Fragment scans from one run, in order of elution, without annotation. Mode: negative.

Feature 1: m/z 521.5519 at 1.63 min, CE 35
180.0658 [35]; 199.0063 [53]; 260.0224 [999]; 261.0257 [93]

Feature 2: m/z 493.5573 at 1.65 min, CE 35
152.0711 [65]; 232.0276 [999]; 233.0311 [95]; 260.0225 [158]

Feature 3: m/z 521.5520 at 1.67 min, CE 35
180.0657 [30]; 199.0062 [59]; 260.0223 [999]; 261.0257 [89]

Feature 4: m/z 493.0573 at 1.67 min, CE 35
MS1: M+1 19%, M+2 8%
152.0711 [57]; 232.0276 [999]; 233.0311 [73]; 260.0225 [140]

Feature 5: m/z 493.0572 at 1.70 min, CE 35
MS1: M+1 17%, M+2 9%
152.0712 [64]; 232.0276 [999]; 233.0312 [77]; 260.0226 [168]; 261.0257 [21]

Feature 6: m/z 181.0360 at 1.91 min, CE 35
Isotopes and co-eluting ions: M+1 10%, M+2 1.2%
108.0452 [175]; 138.0557 [999]; 181.0361 [50]

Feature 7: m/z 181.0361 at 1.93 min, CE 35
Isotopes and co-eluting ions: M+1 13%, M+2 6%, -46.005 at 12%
108.0452 [178]; 138.0557 [999]; 181.0362 [30]

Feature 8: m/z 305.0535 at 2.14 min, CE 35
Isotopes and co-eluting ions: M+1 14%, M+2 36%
137.0352 [999]; 138.0386 [58]

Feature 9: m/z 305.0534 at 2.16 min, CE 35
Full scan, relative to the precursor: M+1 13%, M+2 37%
137.0352 [999]; 138.0387 [60]

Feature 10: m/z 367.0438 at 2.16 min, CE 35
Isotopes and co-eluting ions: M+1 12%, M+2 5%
96.9597 [999]

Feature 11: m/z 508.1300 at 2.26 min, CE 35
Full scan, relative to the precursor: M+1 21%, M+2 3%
138.0304 [31]; 181.0360 [999]; 182.0398 [58]

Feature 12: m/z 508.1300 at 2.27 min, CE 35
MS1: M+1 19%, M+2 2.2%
138.0305 [26]; 181.0360 [999]; 182.0400 [53]

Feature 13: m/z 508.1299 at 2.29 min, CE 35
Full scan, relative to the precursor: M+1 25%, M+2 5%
138.0304 [37]; 181.0360 [999]; 182.0399 [50]

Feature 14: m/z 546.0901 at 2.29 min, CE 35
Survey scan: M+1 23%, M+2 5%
79.9570 [58]; 80.9649 [115]; 113.0240 [27]; 124.0162 [30]; 139.0396 [142];
150.0554 [22]; 218.9960 [999]; 219.9993 [90]

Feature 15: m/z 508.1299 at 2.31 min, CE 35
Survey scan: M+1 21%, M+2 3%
138.0305 [36]; 181.0360 [999]; 182.0401 [53]

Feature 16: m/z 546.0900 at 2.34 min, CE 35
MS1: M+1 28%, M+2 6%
79.9570 [59]; 80.9648 [120]; 113.0240 [21]; 124.0163 [44]; 139.0396 [153];
218.9960 [999]; 219.9994 [76]

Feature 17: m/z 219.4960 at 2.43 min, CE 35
79.9570 [227]; 80.9649 [244]; 124.0162 [184]; 139.0396 [999]; 140.0429 [67];
203.9729 [40]

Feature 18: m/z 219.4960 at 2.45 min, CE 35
79.9571 [239]; 80.9649 [273]; 84.0452 [32]; 124.0162 [210]; 139.0396 [999];
140.0430 [58]; 203.9729 [52]

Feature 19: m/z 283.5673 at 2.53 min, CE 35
151.0257 [999]; 152.0292 [43]

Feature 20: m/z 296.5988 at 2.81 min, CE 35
164.0572 [999]; 165.0610 [46]

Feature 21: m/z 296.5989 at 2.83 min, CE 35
164.0572 [999]; 165.0609 [59]

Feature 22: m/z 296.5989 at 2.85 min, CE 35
164.0572 [999]; 165.0609 [55]

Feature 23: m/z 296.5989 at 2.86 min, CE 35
164.0572 [999]; 165.0610 [50]

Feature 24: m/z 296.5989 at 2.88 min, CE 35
164.0572 [999]; 165.0610 [52]

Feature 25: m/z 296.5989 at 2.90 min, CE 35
164.0572 [999]; 165.0611 [47]

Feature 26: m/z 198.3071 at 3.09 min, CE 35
74.0244 [54]; 110.0608 [22]; 131.0344 [35]; 136.0762 [29]; 155.1071 [25];
160.8415 [343]; 162.8385 [999]

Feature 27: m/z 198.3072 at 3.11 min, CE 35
74.0245 [59]; 131.0344 [41]; 136.0764 [42]; 155.1076 [22]; 160.8415 [371];
162.8385 [999]; 163.8389 [23]

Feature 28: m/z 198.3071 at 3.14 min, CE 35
74.0245 [38]; 131.0346 [38]; 136.0766 [32]; 137.0967 [21]; 155.1073 [25];
160.8415 [357]; 162.8385 [999]; 163.8389 [22]

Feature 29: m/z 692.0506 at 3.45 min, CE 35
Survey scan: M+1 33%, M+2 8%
150.0555 [56]; 226.3863 [87]; 230.0119 [999]; 231.0154 [65]

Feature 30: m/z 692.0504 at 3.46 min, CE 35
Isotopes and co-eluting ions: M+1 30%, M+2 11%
150.0554 [66]; 226.3896 [84]; 230.0119 [999]; 231.0154 [70]

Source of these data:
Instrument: Thermo Orbitrap Exploris 480
Run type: pooled QC
Sample: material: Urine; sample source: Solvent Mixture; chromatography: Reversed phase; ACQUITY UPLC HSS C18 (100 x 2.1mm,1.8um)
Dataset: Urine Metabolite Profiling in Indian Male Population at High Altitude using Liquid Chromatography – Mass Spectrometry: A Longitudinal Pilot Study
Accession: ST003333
